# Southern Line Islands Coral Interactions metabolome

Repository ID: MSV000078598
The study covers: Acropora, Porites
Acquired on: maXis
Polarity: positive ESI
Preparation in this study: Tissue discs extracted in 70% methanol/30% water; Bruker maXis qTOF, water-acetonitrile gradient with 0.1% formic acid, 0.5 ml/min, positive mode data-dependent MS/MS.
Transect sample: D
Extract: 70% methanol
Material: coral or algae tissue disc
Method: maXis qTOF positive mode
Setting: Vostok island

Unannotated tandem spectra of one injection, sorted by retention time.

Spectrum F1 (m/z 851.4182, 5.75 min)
VS (50-100%):
437.191	438.193
S (15-50%):
293.134	313.084	413.254	427.092	436.205	439.191	440.193	440.397	453.148	507.185	566.011	582.205	589.697	692.578	717.617	724.785

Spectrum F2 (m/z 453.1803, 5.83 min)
VS (50-100%):
135.047	138.066	138.103	152.958	289.124	294.845	295.950	296.172	309.181	323.839	328.158	336.964	359.034	367.817	368.027	423.309	430.414	435.271

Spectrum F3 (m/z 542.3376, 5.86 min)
VS (50-100%):
184.074
S (15-50%):
253.052	437.191
M (4-15%):
101.023	104.108	164.104	185.081	217.112	278.181	301.855	308.146	332.848	394.806	418.813	430.283	451.482	502.692	514.424

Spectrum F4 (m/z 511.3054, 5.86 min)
VS (50-100%):
97.001	123.038	141.047	151.040	187.095	204.984	281.210	315.944	335.176	341.227	381.330	382.836	387.296	408.889	424.982	426.456	447.301	508.257

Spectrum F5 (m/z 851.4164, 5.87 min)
VS (50-100%):
437.192	439.195
S (15-50%):
104.107	226.958	239.162	409.155	438.201	453.171	455.203	483.179	488.333	594.241	595.047	646.748	675.377	713.339	771.093	807.998

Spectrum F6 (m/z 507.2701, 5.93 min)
VS (50-100%):
110.071	115.086	183.074	235.204	311.923	346.215	400.484	402.881	437.192	449.221	496.206
S (15-50%):
197.026	266.001	314.251	342.028	415.827	454.802	466.309

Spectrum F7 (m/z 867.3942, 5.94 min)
VS (50-100%):
453.165	454.178
S (15-50%):
210.142	437.185	438.216	455.158	455.189	457.148	457.178	478.843	531.380	577.739	702.382	741.513	784.942
M (4-15%):
291.131	438.187	734.959

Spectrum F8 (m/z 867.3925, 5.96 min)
VS (50-100%):
453.165
S (15-50%):
104.109	135.054	293.203	310.940	345.337	413.116	437.189	454.159	455.170	456.170	456.897	457.157	503.186	564.300	602.126	777.209	809.481

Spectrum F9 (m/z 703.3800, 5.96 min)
VS (50-100%):
437.194
S (15-50%):
229.151	285.213	438.195	701.387
M (4-15%):
166.095	169.107	189.166	207.106	287.323	291.148	297.066	378.277	415.202	437.268	440.815	547.234	609.886

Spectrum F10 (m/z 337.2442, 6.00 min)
VS (50-100%):
127.036
S (15-50%):
109.106	123.084	150.053	156.019	175.084	189.923	204.155	212.135	232.936	239.187	251.231	257.117	266.248	274.033	277.889	297.088	314.177

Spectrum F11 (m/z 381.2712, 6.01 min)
VS (50-100%):
171.063
S (15-50%):
103.054	107.083	128.105	147.852	150.012	171.120	172.066	212.030	219.173	220.084	233.128	243.255	255.925	276.904	293.036	350.808	369.867

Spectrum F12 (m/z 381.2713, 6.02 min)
VS (50-100%):
171.062
S (15-50%):
173.078
M (4-15%):
91.059	93.068	141.057	142.961	172.058	176.168	185.013	197.787	201.016	263.970	264.183	294.080	295.851	297.163	305.128	337.304
